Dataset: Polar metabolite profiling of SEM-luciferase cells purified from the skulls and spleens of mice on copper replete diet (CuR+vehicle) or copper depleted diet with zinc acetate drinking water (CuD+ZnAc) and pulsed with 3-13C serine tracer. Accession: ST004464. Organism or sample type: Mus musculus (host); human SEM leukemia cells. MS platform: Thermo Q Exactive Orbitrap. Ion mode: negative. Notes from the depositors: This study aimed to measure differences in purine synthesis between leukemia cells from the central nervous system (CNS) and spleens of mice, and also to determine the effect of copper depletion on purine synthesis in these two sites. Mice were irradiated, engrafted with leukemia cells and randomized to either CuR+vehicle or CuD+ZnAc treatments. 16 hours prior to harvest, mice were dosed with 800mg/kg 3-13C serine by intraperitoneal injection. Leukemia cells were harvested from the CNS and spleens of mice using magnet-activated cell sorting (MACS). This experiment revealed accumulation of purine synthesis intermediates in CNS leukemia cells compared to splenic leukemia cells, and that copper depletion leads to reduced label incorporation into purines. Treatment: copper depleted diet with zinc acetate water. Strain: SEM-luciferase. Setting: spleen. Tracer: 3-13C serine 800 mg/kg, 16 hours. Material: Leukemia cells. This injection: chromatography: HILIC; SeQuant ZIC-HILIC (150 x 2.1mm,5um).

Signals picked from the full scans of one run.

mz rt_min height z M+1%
213.187 2.45 3.4e5 - -
155.072 2.45 3.2e5 - -
273.066 2.45 3.0e5 - -
151.040 2.47 6.0e5 - -
151.994 2.47 4.9e5 - -
101.036 2.47 4.3e5 - -
210.024 2.47 3.8e5 - -
114.936 2.47 3.2e5 - -
194.988 2.47 2.9e5 - -
739.515 2.47 2.4e5 - -
283.192 2.47 2.3e5 - -
126.012 2.48 2.7e6 - -
178.051 2.48 3.5e5 - -
139.938 2.48 2.3e5 - -
152.985 2.48 1.9e5 - -
261.938 2.50 2.3e6 - -
413.943 2.50 1.2e6 - -
310.004 2.50 6.3e5 - -
151.001 2.50 3.7e5 - -
262.975 2.50 3.5e5 - -
170.992 2.50 3.5e5 - -
128.009 2.52 1.0e6 - -
549.961 2.52 9.3e5 - -
468.954 2.52 7.8e5 - -
159.103 2.52 5.4e5 - -
132.987 2.52 3.5e5 - -
183.984 2.52 3.4e5 - -
231.071 2.52 3.2e5 - -
179.001 2.54 1.7e6 - -
186.114 2.54 8.5e5 - -
149.001 2.54 7.9e5 - -
447.005 2.54 5.1e5 - -
384.964 2.54 5.1e5 - -
196.007 2.54 5.0e5 - -
165.989 2.54 4.4e5 - -
113.025 2.54 4.2e5 - -
199.961 2.54 3.9e5 - -
190.055 2.56 1.3e6 - -
399.944 2.56 5.9e5 - -
115.040 2.56 4.8e5 - -
130.018 2.56 4.1e5 - -
157.051 2.56 2.9e5 - -
124.003 2.56 2.6e5 - -
91.022 2.58 2.1e6 - -
148.998 2.58 1.1e6 - -
179.003 2.58 6.9e5 - -
174.998 2.58 4.3e5 - -
121.983 2.60 8.6e5 - -
169.985 2.60 2.7e5 - -
533.993 2.62 7.7e5 - -
149.001 2.62 6.2e5 - -
163.986 2.62 5.0e5 - -
792.549 2.62 3.9e5 - -
195.004 2.64 3.2e6 - -
114.968 2.64 2.7e6 - -
178.986 2.64 1.4e6 - -
322.981 2.64 1.4e6 - -
200.003 2.64 1.1e6 - -
178.929 2.64 5.3e5 - -
744.557 2.64 5.0e5 - -
227.129 2.64 3.2e5 - -
144.976 2.64 3.1e5 - -
83.014 2.66 3.2e6 - -
120.009 2.66 2.2e6 - -
100.986 2.66 2.0e6 - -
224.987 2.66 7.5e5 - -
181.000 2.66 5.0e5 - -
277.976 2.66 3.4e5 - -
646.247 2.68 5.0e5 - -
133.017 2.70 7.4e5 - -
368.967 2.70 6.9e5 - -
179.976 2.70 6.8e5 - -
194.007 2.70 5.4e5 - -
231.071 2.71 5.9e5 - -
139.023 2.71 5.5e5 - -
194.006 2.71 4.6e5 - -
442.933 2.73 1.5e6 - -
179.992 2.73 1.5e6 - -
165.997 2.73 9.6e5 - -
848.604 2.73 7.0e5 - -
153.960 2.73 6.0e5 - -
194.987 2.73 4.7e5 - -
109.041 2.75 1.8e6 - -
171.068 2.75 1.5e6 - -
96.999 2.75 1.3e6 - -
131.036 2.75 1.2e6 - -
172.958 2.75 1.2e6 - -
83.025 2.75 1.1e6 - -
392.987 2.75 1.1e6 - -
244.946 2.75 7.7e5 - -
91.030 2.75 7.5e5 - -
117.056 2.75 4.8e5 - -
167.005 2.77 2.4e6 - -
742.543 2.77 1.2e6 - -
129.056 2.77 1.0e6 - -
456.941 2.77 8.0e5 - -
202.109 2.77 7.9e5 - -
149.994 2.77 6.0e5 - -
225.981 2.77 4.5e5 - -
209.003 2.79 3.2e6 - -
168.967 2.79 2.4e6 - -
490.882 2.79 2.1e6 - -
216.934 2.79 1.7e6 - -
85.004 2.79 7.4e5 - -
173.018 2.79 6.7e5 - -
133.995 2.79 6.0e5 - -
385.948 2.79 5.8e5 - -
102.002 2.79 4.1e5 - -
156.966 2.81 2.9e6 - -
293.953 2.81 1.2e6 - -
213.467 2.81 1.2e6 - -
100.953 2.81 8.7e5 - -
177.997 2.81 7.9e5 - -
287.998 2.83 2.6e6 - -
80.981 2.83 1.8e6 - -
169.988 2.83 1.8e6 - -
171.962 2.83 1.4e6 - -
125.998 2.83 1.4e6 - -
127.976 2.83 1.2e6 - -
91.717 2.83 7.5e5 - -
89.999 2.83 7.4e5 - -
202.952 2.83 6.3e5 - -
322.990 2.83 5.8e5 - -
427.173 2.83 5.5e5 - -
448.920 2.85 3.4e6 - -
430.929 2.85 2.8e6 - -
185.961 2.85 2.4e6 - -
143.959 2.85 1.3e6 - -
183.067 2.85 1.3e6 - -
480.892 2.85 8.9e5 - -
130.931 2.85 8.5e5 - -
127.968 2.85 8.0e5 - -
854.888 2.87 3.3e6 - -
276.981 2.87 1.6e6 - -
856.887 2.87 1.3e6 - -
136.990 2.87 1.0e6 - -
302.967 2.89 2.8e6 - -
137.978 2.89 2.3e6 - -
81.976 2.89 1.2e6 - -
143.963 2.89 9.3e5 - -
308.960 2.89 9.0e5 - -
95.014 2.91 3.4e6 - -
110.994 2.91 2.1e6 - -
139.964 2.91 1.9e6 - -
167.959 2.91 1.5e6 - -
84.992 2.91 1.3e6 - -
140.972 2.91 1.0e6 - -
109.983 2.93 3.1e6 - -
111.991 2.93 2.4e6 - -
412.957 2.93 2.3e6 - -
190.970 2.93 2.0e6 - -
187.949 2.93 1.8e6 - -
155.963 2.93 1.7e6 - -
127.964 2.93 1.3e6 - -
183.972 2.93 1.2e6 - -
97.983 2.94 1.6e6 - -
372.958 2.94 1.3e6 - -
153.986 2.94 8.7e5 - -
170.980 2.96 3.4e6 - -
290.980 2.96 2.7e6 - -
291.950 2.96 1.8e6 - -
199.949 2.98 2.7e6 - -
154.994 2.98 2.2e6 - -
109.987 2.98 1.7e6 - -
844.897 3.00 2.4e6 - -
107.014 3.00 1.9e6 - -
241.975 3.00 1.4e6 - -
395.181 3.02 2.8e6 - -
139.982 3.02 2.0e6 - -
79.019 3.02 1.7e6 - -
321.966 3.04 1.6e6 - -
108.995 3.08 2.4e6 - -
83.992 3.08 2.1e6 - -
218.104 3.10 2.9e6 - -
257.866 3.10 2.5e6 - -
261.990 3.12 2.4e6 - -
153.989 3.12 1.9e6 - -
91.717 3.14 3.1e6 - -
215.988 3.14 2.4e6 - -
302.015 3.14 2.2e6 - -
257.951 3.15 2.1e6 - -
199.991 3.15 1.9e6 - -
105.022 3.17 2.9e6 - -
259.963 3.19 3.0e6 - -
147.015 3.19 2.1e6 - -
201.997 3.19 2.1e6 - -
136.994 3.21 3.0e6 - -
178.988 3.23 2.6e6 - -
170.992 3.27 2.7e6 - -
261.959 3.27 2.1e6 - -
394.758 3.29 3.2e6 - -
170.010 3.29 2.7e6 - -
176.984 3.31 2.5e6 - -
128.964 3.31 2.1e6 - -
170.980 3.33 2.7e6 - -
110.993 3.33 2.5e6 - -
230.995 3.33 2.3e6 - -
177.002 3.33 1.9e6 - -
199.991 3.35 2.5e6 - -
220.974 3.35 2.4e6 - -
